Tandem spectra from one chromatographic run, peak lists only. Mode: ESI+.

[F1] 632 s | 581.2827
131.0844 7
175.1474 9
203.0858 6
235.1258 5
251.0870 6
268.1452 5
277.2023 6
306.1996 6
329.1432 6
409.2011 7
437.1935 6
438.2035 24
439.2557 5
440.2093 7
451.2103 9
452.2118 7
467.2447 6
551.2374 8
578.4016 6
579.2560 7
579.3715 11
581.2764 100

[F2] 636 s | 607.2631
146.1158 9
178.0521 6
211.1262 8
261.0953 6
291.1911 10
333.1995 7
464.2210 8
467.2019 7
519.2325 6
524.2758 7
533.3889 7
535.2731 6
539.2571 7
547.2318 35
548.2388 6
549.2476 14
575.2252 6
579.2635 6
604.4194 6
605.4153 7
605.4686 7
607.2540 100

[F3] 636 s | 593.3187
223.0971 8
231.1246 5
275.2014 10
293.2210 6
324.1703 7
478.2304 6
504.2414 5
522.2339 5
523.2673 6
533.2598 13
534.2521 9
535.2644 5
551.2663 54
552.2645 28
575.3264 7
583.2545 5
590.4268 6
591.2209 5
591.2805 8
591.4165 8
591.4521 6
593.3102 100

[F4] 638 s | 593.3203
445.2381 3
464.2123 3
473.2245 3
475.2496 6
504.2261 3
505.2177 3
506.2529 4
523.2680 5
524.2724 6
531.2342 4
533.2514 23
534.2559 11
535.2619 5
538.5365 3
546.2576 3
551.2640 58
552.2696 24
553.2702 5
575.3029 4
591.2617 14
591.4174 5
593.3129 100

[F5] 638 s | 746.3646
368.2158 9
439.3575 7
452.2019 6
459.2172 8
460.2172 7
473.2337 7
532.2447 20
533.2480 18
534.2612 39
535.2686 29
536.2722 15
547.2718 7
577.2604 11
620.2964 27
621.3039 68
622.3108 13
639.2893 8
743.4932 10
743.5333 7
744.3741 9
744.4918 7
746.3547 100

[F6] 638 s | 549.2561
223.1268 5
237.1392 4
269.1148 5
275.1996 5
293.1280 8
309.1417 4
381.2153 4
409.2024 13
436.1935 4
436.2235 5
438.2000 7
439.2012 4
464.2209 5
473.2068 4
506.2512 4
519.2081 4
521.2461 9
522.2556 5
546.3347 4
547.4077 6
547.4559 4
549.2491 100

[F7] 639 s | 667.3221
359.2474 6
466.2317 7
477.2635 6
493.2560 5
494.2651 5
503.2422 11
504.2449 9
521.2623 15
522.2547 7
538.2538 9
539.2607 7
547.2436 7
565.2432 59
566.2481 34
567.2512 12
607.2510 11
663.4695 7
664.4708 9
665.2888 6
665.4200 13
665.4717 6
667.3141 100

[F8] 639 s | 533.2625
431.1840 1
432.2293 1
433.2386 1
435.2575 1
445.2065 1
445.2347 1
446.2473 2
451.2463 1
459.2194 1
460.2252 3
461.2715 5
462.2711 2
463.2451 1
474.2418 2
475.2495 1
489.2663 1
490.2369 2
504.2177 5
505.2606 15
506.2626 8
507.2690 1
533.2563 100

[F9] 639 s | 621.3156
447.2189 4
489.2609 4
506.2322 7
535.2725 100
536.2762 38
537.2769 8
545.2549 12
573.2424 5
605.2773 4
621.3065 85

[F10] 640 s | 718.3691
379.3161 7
460.2633 8
463.2200 9
477.2332 12
478.2359 9
488.2550 8
489.2638 7
521.2480 9
532.2491 46
533.2523 23
534.2612 8
548.2404 15
549.2400 7
550.2560 100
551.2613 81
551.3264 7
552.2684 31
700.3490 14
701.3526 10
715.4592 12
716.4490 8
718.3594 99

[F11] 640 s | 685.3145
135.0786 8
331.1945 11
421.2333 8
434.2436 7
447.2478 8
448.2617 8
474.2538 12
507.2399 17
519.2795 15
534.2985 12
535.3124 13
537.3297 9
540.2530 16
563.3164 8
581.2930 12
582.3055 25
584.2925 7
622.3173 23
682.3109 9
683.4220 7
683.5560 11
685.3094 100

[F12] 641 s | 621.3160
310.3099 8
320.1463 6
460.2267 4
486.2059 7
489.2726 4
499.2057 5
500.2155 5
506.2406 5
517.2576 5
520.2483 7
533.2550 16
534.2541 8
535.2691 100
536.2736 35
537.2791 12
545.2564 38
546.2570 13
573.2474 9
574.2520 4
602.3512 4
605.2760 13
619.4066 6

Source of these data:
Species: Cyanobacteria
MS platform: maXis
Preparation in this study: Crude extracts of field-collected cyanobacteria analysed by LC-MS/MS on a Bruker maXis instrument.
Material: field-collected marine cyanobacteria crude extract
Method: maXis LC-MS/MS
Dataset: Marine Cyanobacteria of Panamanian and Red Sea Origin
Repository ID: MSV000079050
